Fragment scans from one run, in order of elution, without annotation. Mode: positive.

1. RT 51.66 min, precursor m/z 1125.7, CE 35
995.7 <6> 996.7 <6> 1039.7 <4> 1066.6 <70> 1067.7 <100> 1097.7 <4> 1106.7 <15> 1107.7 <27>

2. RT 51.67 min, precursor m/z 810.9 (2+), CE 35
665.8 <10> 666.6 <9> 680.1 <87> 681.0 <7> 722.6 <21> 727.5 <7> 736.4 <100> 737.0 <65> 788.1 <30> 789.0 <6> 793.2 <10> 994.6 <4> 1065.5 <12> 1066.6 <6> 1164.6 <25> 1165.5 <14> 1221.5 <13> 1222.6 <8>

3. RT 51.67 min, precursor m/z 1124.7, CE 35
994.6 <6> 995.7 <8> 1037.7 <3> 1038.7 <4> 1065.7 <87> 1066.7 <100> 1096.8 <4> 1105.7 <19> 1106.7 <26>

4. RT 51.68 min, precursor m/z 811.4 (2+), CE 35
666.1 <12> 680.1 <43> 681.0 <10> 722.4 <6> 723.1 <9> 728.0 <4> 736.7 <100> 737.5 <16> 788.2 <16> 793.2 <7> 794.1 <5> 801.8 <8> 1065.4 <4> 1066.5 <5> 1164.6 <15> 1165.6 <10> 1221.6 <5> 1222.6 <4>

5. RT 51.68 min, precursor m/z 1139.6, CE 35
1010.5 <4> 1081.6 <100> 1121.6 <38>

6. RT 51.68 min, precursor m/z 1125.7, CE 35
995.6 <7> 996.7 <5> 1038.6 <4> 1066.6 <100> 1067.7 <77> 1096.7 <4> 1097.7 <3> 1106.7 <22> 1107.7 <22>

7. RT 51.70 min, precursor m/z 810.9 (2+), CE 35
665.8 <9> 666.6 <6> 680.1 <44> 722.6 <13> 727.7 <5> 736.6 <100> 737.4 <12> 788.1 <15> 793.3 <6> 994.5 <3> 1065.5 <7> 1164.5 <16> 1165.6 <7> 1221.6 <7> 1222.5 <4>

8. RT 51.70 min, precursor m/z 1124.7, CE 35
994.6 <6> 995.7 <7> 1037.8 <3> 1038.7 <4> 1065.7 <74> 1066.6 <100> 1095.7 <3> 1105.7 <16> 1106.7 <25>

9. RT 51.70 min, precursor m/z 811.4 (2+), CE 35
665.8 <5> 666.5 <9> 680.2 <48> 681.0 <13> 723.2 <12> 728.2 <5> 736.7 <100> 737.6 <23> 787.8 <6> 788.6 <15> 794.1 <5> 802.0 <7> 994.4 <5> 1065.6 <5> 1164.5 <13> 1165.6 <14> 1166.6 <5> 1222.5 <7>

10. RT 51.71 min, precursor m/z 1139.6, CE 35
1010.6 <4> 1053.7 <3> 1081.6 <100> 1111.6 <4> 1121.8 <34>

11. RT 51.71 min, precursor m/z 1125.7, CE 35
995.7 <4> 996.7 <7> 1039.7 <4> 1066.0 <7> 1066.8 <43> 1067.7 <100> 1106.7 <9> 1107.7 <28>

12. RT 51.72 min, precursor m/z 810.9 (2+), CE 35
666.1 <12> 680.1 <46> 681.1 <6> 722.4 <7> 723.0 <8> 727.6 <4> 736.6 <100> 737.5 <8> 787.9 <8> 788.6 <11> 793.6 <7> 801.7 <5> 994.4 <4> 1065.5 <9> 1164.6 <16> 1165.6 <10> 1221.6 <8> 1222.6 <7>

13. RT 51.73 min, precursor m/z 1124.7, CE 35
994.6 <8> 995.6 <8> 1037.7 <3> 1038.7 <4> 1065.7 <100> 1066.7 <100> 1095.6 <5> 1096.6 <4> 1105.7 <24> 1106.7 <27>

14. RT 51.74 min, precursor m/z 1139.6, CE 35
1010.6 <4> 1081.6 <100> 1111.7 <4> 1121.6 <37>

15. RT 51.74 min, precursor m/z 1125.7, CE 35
995.7 <5> 996.6 <6> 1039.6 <4> 1066.0 <10> 1066.7 <68> 1067.6 <100> 1096.7 <3> 1097.7 <4> 1106.7 <18> 1107.7 <29>

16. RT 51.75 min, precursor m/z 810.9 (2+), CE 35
665.9 <18> 666.5 <7> 680.1 <87> 680.9 <11> 722.7 <20> 727.8 <8> 736.4 <100> 737.1 <79> 787.8 <20> 788.5 <17> 793.3 <11> 994.4 <7> 1065.5 <11> 1066.6 <8> 1164.5 <31> 1165.6 <18> 1221.5 <14> 1222.7 <8>

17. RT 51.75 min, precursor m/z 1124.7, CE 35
994.6 <5> 995.7 <7> 1037.7 <3> 1038.7 <4> 1065.7 <76> 1066.7 <100> 1096.7 <4> 1105.7 <17> 1106.7 <24>

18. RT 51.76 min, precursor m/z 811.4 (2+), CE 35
308.3 <4> 666.5 <14> 679.8 <13> 680.5 <49> 722.9 <18> 727.9 <3> 736.8 <100> 737.6 <29> 788.6 <21> 793.6 <7> 802.3 <6> 1065.4 <5> 1066.5 <10> 1164.6 <9> 1165.6 <20> 1166.6 <5> 1222.6 <8> 1223.6 <5>

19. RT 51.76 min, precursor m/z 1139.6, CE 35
1010.6 <4> 1053.5 <3> 1081.6 <100> 1121.6 <37>

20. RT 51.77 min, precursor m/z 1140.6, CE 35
1010.5 <5> 1011.6 <3> 1081.6 <92> 1082.6 <100> 1112.7 <3> 1121.6 <34> 1122.6 <38>

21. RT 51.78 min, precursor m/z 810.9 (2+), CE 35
666.1 <24> 679.8 <46> 680.5 <45> 722.7 <15> 723.4 <6> 727.8 <8> 736.4 <100> 737.0 <91> 788.1 <23> 793.6 <16> 802.2 <6> 994.5 <9> 1065.5 <15> 1066.6 <8> 1164.6 <24> 1165.6 <15> 1221.6 <13> 1222.6 <8>

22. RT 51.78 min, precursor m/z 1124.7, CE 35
994.6 <3> 995.6 <7> 1065.6 <39> 1066.6 <100> 1096.6 <4> 1105.7 <8> 1106.7 <26>

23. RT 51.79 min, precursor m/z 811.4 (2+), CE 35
666.4 <7> 680.2 <44> 681.0 <14> 722.7 <13> 723.5 <6> 728.2 <6> 736.4 <33> 737.0 <100> 737.9 <6> 788.3 <15> 789.0 <9> 793.7 <12> 802.1 <8> 1065.6 <6> 1066.6 <9> 1164.6 <10> 1165.6 <16> 1222.5 <7>

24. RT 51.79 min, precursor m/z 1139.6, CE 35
1081.6 <100> 1121.6 <37>

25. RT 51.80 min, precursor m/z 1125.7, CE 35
995.7 <5> 996.6 <6> 1039.7 <4> 1066.1 <16> 1066.9 <60> 1067.7 <100> 1097.7 <4> 1106.6 <12> 1107.7 <31>

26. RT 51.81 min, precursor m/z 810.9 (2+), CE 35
666.1 <11> 667.1 <4> 680.0 <49> 681.0 <7> 722.6 <14> 727.7 <7> 736.6 <100> 737.4 <8> 788.1 <17> 793.5 <10> 801.6 <5> 994.4 <4> 1065.5 <8> 1164.6 <17> 1165.6 <9> 1221.5 <6> 1222.6 <5>

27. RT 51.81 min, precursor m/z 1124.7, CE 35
994.7 <7> 995.6 <7> 1037.6 <3> 1038.7 <4> 1065.7 <100> 1066.6 <91> 1095.6 <4> 1096.7 <4> 1105.7 <22> 1106.7 <24>

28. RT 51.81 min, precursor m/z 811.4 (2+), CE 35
665.9 <5> 666.7 <9> 679.9 <19> 680.5 <35> 722.4 <7> 723.1 <9> 728.0 <5> 736.7 <100> 737.6 <22> 788.2 <20> 793.3 <7> 794.1 <6> 801.8 <8> 1065.5 <6> 1066.5 <5> 1164.5 <12> 1165.6 <16> 1222.6 <6>

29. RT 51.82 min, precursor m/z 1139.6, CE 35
1010.6 <3> 1081.6 <100> 1121.6 <40>

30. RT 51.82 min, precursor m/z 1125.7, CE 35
995.7 <7> 996.6 <6> 1038.7 <3> 1066.6 <100> 1067.6 <98> 1096.7 <4> 1097.7 <4> 1106.7 <21> 1107.7 <25>

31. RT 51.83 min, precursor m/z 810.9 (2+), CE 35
666.1 <10> 680.1 <51> 681.1 <3> 722.4 <7> 723.1 <7> 727.7 <5> 736.6 <100> 737.5 <9> 788.0 <12> 788.6 <9> 792.8 <4> 793.6 <6> 994.4 <4> 1065.5 <6> 1164.5 <16> 1165.5 <7> 1221.5 <7> 1222.7 <4>

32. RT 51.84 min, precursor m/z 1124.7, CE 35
994.5 <6> 995.6 <7> 1038.7 <3> 1065.7 <75> 1066.7 <100> 1096.8 <3> 1105.6 <16> 1106.7 <27>

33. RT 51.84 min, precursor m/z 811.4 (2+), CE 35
666.2 <14> 679.8 <24> 680.5 <41> 722.7 <17> 736.3 <46> 737.1 <100> 788.2 <23> 789.0 <5> 793.3 <6> 794.0 <7> 801.8 <8> 994.4 <6> 1065.5 <7> 1066.5 <8> 1164.5 <17> 1165.6 <18> 1221.6 <8> 1222.6 <7>

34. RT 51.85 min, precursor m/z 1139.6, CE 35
1010.6 <5> 1053.7 <4> 1081.6 <100> 1121.6 <41>

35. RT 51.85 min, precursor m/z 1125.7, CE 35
995.7 <4> 996.7 <7> 1039.7 <3> 1066.0 <9> 1066.7 <63> 1067.7 <100> 1097.7 <4> 1106.7 <14> 1107.7 <25>

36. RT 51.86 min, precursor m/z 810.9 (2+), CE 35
665.8 <8> 666.5 <8> 680.1 <46> 681.0 <6> 722.6 <11> 727.7 <9> 736.6 <100> 737.5 <9> 788.2 <21> 793.1 <7> 793.9 <5> 801.8 <4> 994.4 <4> 1065.5 <7> 1164.6 <18> 1165.6 <9> 1221.6 <7> 1222.6 <5>

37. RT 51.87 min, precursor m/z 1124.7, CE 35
994.6 <5> 995.7 <7> 1038.8 <3> 1065.6 <66> 1066.6 <100> 1105.7 <16> 1106.7 <26>

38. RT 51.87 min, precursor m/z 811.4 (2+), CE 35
666.1 <11> 680.2 <45> 680.9 <6> 722.7 <12> 728.1 <4> 736.6 <100> 737.5 <15> 788.2 <19> 789.0 <4> 793.7 <5> 801.7 <7> 994.4 <3> 1065.5 <8> 1066.5 <5> 1164.6 <13> 1165.6 <10> 1221.6 <5> 1222.7 <5>

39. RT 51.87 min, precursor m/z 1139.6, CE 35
1010.5 <3> 1081.6 <100> 1121.6 <37>

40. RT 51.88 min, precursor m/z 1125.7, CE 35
995.7 <4> 996.7 <6> 1039.7 <4> 1066.1 <14> 1066.9 <59> 1067.7 <100> 1097.6 <5> 1106.7 <12> 1107.7 <28>

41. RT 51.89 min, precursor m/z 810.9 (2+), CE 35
666.1 <11> 680.1 <44> 680.9 <5> 722.6 <11> 727.8 <5> 736.6 <100> 737.4 <8> 787.8 <11> 788.6 <12> 793.3 <8> 994.5 <4> 1065.5 <6> 1066.5 <5> 1164.6 <16> 1165.6 <10> 1221.5 <5> 1222.4 <5>

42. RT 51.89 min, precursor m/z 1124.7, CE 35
995.6 <7> 1038.6 <4> 1065.6 <40> 1066.6 <100> 1096.8 <3> 1105.7 <7> 1106.7 <28>

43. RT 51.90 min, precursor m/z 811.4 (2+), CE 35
666.2 <17> 679.9 <33> 680.6 <53> 722.8 <18> 736.3 <49> 737.1 <100> 788.2 <22> 789.0 <6> 793.2 <9> 793.9 <9> 801.7 <11> 1065.5 <8> 1066.5 <5> 1164.5 <18> 1165.6 <20> 1166.5 <6> 1221.6 <8> 1222.6 <8>

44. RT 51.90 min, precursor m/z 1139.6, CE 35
1010.6 <4> 1081.6 <100> 1121.0 <3> 1121.6 <36>

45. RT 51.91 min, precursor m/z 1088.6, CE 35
504.3 <47> 608.0 <34> 634.3 <19> 651.1 <12> 665.5 <100> 666.3 <22> 668.4 <23> 775.7 <33> 798.6 <21> 859.3 <22> 868.9 <15> 923.3 <33> 957.8 <12> 975.8 <18> 984.0 <14> 1030.3 <64> 1060.5 <12> 1062.2 <16>

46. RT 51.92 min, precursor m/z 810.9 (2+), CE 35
665.8 <9> 666.5 <6> 680.1 <52> 722.6 <13> 727.7 <5> 736.6 <100> 737.4 <11> 780.2 <3> 787.8 <8> 788.4 <11> 793.2 <9> 794.1 <5> 994.4 <5> 1065.5 <7> 1164.6 <16> 1165.6 <10> 1221.5 <7> 1222.7 <4>

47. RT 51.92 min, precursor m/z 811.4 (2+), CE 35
665.8 <4> 666.6 <9> 680.1 <47> 681.0 <11> 722.7 <11> 727.8 <4> 736.7 <100> 737.5 <19> 788.2 <16> 789.2 <5> 793.3 <8> 794.2 <5> 801.8 <8> 1065.6 <6> 1066.6 <5> 1164.6 <15> 1165.6 <10> 1221.6 <5>

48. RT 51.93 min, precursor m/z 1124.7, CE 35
994.7 <5> 995.8 <6> 1038.6 <5> 1065.7 <71> 1066.7 <100> 1096.7 <3> 1105.7 <18> 1106.7 <27>

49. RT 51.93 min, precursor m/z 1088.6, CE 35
471.3 <36> 472.4 <37> 487.5 <47> 633.6 <27> 748.3 <30> 776.5 <9> 779.7 <93> 804.8 <77> 932.4 <9> 960.5 <8> 1030.3 <40> 1052.0 <12> 1061.6 <55> 1070.6 <100>

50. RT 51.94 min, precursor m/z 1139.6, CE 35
1010.7 <5> 1081.6 <100> 1121.7 <38>

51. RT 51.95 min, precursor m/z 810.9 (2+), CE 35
666.0 <16> 679.8 <26> 680.5 <29> 722.4 <7> 723.2 <7> 736.6 <100> 737.5 <9> 788.0 <18> 789.1 <5> 793.3 <7> 794.0 <4> 801.8 <5> 994.4 <4> 1065.5 <7> 1164.5 <17> 1165.6 <9> 1221.6 <7> 1222.7 <3>

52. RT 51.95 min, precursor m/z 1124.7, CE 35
994.7 <8> 995.6 <6> 1037.6 <3> 1038.7 <4> 1065.7 <100> 1066.6 <89> 1095.6 <4> 1105.7 <21> 1106.7 <23>

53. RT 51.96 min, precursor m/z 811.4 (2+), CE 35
666.2 <12> 680.2 <42> 681.0 <12> 722.8 <13> 727.8 <5> 736.7 <100> 737.5 <28> 787.9 <5> 788.5 <16> 794.1 <6> 801.9 <5> 1065.6 <6> 1066.5 <5> 1164.5 <10> 1165.5 <12> 1166.6 <4> 1221.6 <4> 1222.7 <8>

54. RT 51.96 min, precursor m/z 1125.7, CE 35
995.7 <6> 996.7 <7> 1039.7 <4> 1066.7 <100> 1067.7 <96> 1096.7 <4> 1106.7 <20> 1107.7 <26>

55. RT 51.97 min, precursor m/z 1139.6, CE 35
1010.5 <5> 1081.6 <100> 1121.6 <39>

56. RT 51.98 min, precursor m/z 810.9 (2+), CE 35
308.3 <5> 666.1 <21> 679.9 <55> 680.5 <36> 722.6 <20> 727.6 <4> 736.4 <100> 737.0 <80> 788.1 <26> 793.6 <10> 801.7 <5> 994.5 <8> 1065.5 <14> 1066.6 <5> 1164.6 <30> 1165.6 <13> 1221.6 <12> 1222.6 <7>

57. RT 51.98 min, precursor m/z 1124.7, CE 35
995.6 <7> 1065.7 <43> 1066.6 <100> 1096.7 <4> 1105.7 <10> 1106.7 <23>

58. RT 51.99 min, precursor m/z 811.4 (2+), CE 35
666.2 <15> 679.9 <26> 680.5 <47> 722.7 <15> 736.3 <52> 737.0 <100> 788.2 <23> 788.9 <9> 793.4 <6> 794.1 <8> 801.8 <7> 1065.5 <9> 1066.5 <5> 1164.6 <19> 1165.6 <19> 1166.6 <6> 1221.6 <7> 1222.6 <6>

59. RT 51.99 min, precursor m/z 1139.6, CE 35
1010.6 <5> 1081.0 <8> 1081.6 <100> 1111.6 <4> 1121.6 <42>

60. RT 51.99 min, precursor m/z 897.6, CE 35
310.4 <19> 447.2 <28> 586.7 <51> 655.9 <19> 663.4 <59> 706.4 <50> 741.7 <76> 757.1 <65> 768.7 <48> 779.7 <23> 781.7 <21> 783.5 <31> 784.7 <100> 825.6 <25> 838.8 <55> 848.4 <74> 865.3 <29> 878.6 <88>

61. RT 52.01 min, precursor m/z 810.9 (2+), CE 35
538.2 <4> 666.1 <21> 680.1 <82> 680.9 <11> 722.7 <19> 728.0 <13> 736.4 <100> 737.0 <75> 788.1 <27> 793.5 <9> 801.8 <5> 994.4 <9> 1065.5 <15> 1066.5 <8> 1164.6 <27> 1165.6 <15> 1221.6 <11> 1222.6 <4>

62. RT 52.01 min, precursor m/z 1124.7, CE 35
994.6 <7> 995.6 <7> 1037.7 <3> 1038.7 <4> 1065.7 <91> 1066.6 <100> 1095.7 <4> 1096.7 <3> 1105.7 <20> 1106.7 <23>

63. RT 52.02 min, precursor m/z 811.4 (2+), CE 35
665.9 <6> 666.6 <11> 680.1 <53> 681.1 <7> 722.7 <14> 736.7 <100> 737.5 <24> 788.2 <22> 793.3 <8> 794.0 <4> 801.8 <6> 1065.5 <7> 1066.6 <4> 1164.6 <14> 1165.6 <12> 1166.6 <4> 1221.6 <6> 1222.5 <8>

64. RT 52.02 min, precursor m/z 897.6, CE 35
291.4 <42> 351.2 <16> 355.7 <9> 511.6 <100> 549.1 <15> 607.3 <43> 643.4 <13> 653.0 <23> 740.0 <23> 755.2 <17> 766.2 <54> 784.6 <41> 799.3 <34> 811.1 <56> 812.6 <14> 852.5 <38> 853.4 <38> 880.7 <20>

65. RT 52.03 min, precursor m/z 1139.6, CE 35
1010.6 <4> 1053.5 <4> 1081.6 <100> 1121.6 <39>

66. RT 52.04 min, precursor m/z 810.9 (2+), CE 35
666.1 <20> 679.9 <50> 680.5 <36> 722.7 <26> 727.6 <6> 736.3 <100> 737.1 <86> 787.9 <15> 788.6 <17> 793.2 <13> 794.1 <5> 801.6 <6> 994.5 <6> 995.5 <6> 1065.4 <14> 1164.5 <25> 1165.5 <15> 1221.6 <11>

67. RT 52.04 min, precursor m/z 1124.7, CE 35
994.6 <7> 995.6 <7> 1037.6 <4> 1038.7 <4> 1065.7 <97> 1066.6 <100> 1095.6 <3> 1096.7 <3> 1105.7 <23> 1106.7 <26>

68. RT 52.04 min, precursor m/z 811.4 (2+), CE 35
666.2 <13> 679.8 <18> 680.5 <39> 723.0 <13> 727.9 <6> 736.3 <35> 737.0 <100> 788.2 <21> 789.1 <5> 793.2 <5> 794.0 <6> 801.8 <5> 1065.5 <5> 1066.5 <6> 1164.5 <16> 1165.5 <15> 1166.5 <5> 1222.5 <7>

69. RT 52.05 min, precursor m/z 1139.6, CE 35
1010.6 <4> 1081.6 <100> 1121.6 <41>

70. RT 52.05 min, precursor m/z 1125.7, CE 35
995.7 <6> 996.6 <6> 1039.7 <4> 1066.6 <73> 1067.6 <100> 1106.6 <18> 1107.7 <27>

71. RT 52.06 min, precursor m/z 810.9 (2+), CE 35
666.1 <15> 680.1 <48> 681.0 <6> 722.4 <7> 723.2 <8> 727.7 <6> 736.6 <100> 737.5 <10> 788.2 <20> 793.2 <8> 794.0 <4> 994.5 <4> 1065.5 <7> 1066.6 <4> 1164.6 <15> 1165.6 <8> 1221.5 <7> 1222.6 <4>

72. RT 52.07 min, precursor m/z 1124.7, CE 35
994.6 <8> 995.7 <6> 1037.7 <4> 1038.7 <5> 1065.7 <96> 1066.6 <100> 1095.7 <3> 1105.6 <24> 1106.7 <30>

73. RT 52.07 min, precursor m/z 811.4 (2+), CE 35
665.9 <6> 666.6 <10> 680.2 <48> 681.1 <14> 722.4 <6> 723.2 <10> 736.7 <100> 737.5 <26> 788.0 <10> 788.6 <10> 793.3 <7> 794.2 <6> 801.8 <8> 1065.5 <7> 1066.5 <6> 1164.6 <13> 1165.6 <14> 1222.6 <6>

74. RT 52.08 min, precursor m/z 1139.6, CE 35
1010.5 <4> 1081.6 <100> 1121.6 <38>

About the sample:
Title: Comparison of leaf metabolites among spinach varieties 2
Repository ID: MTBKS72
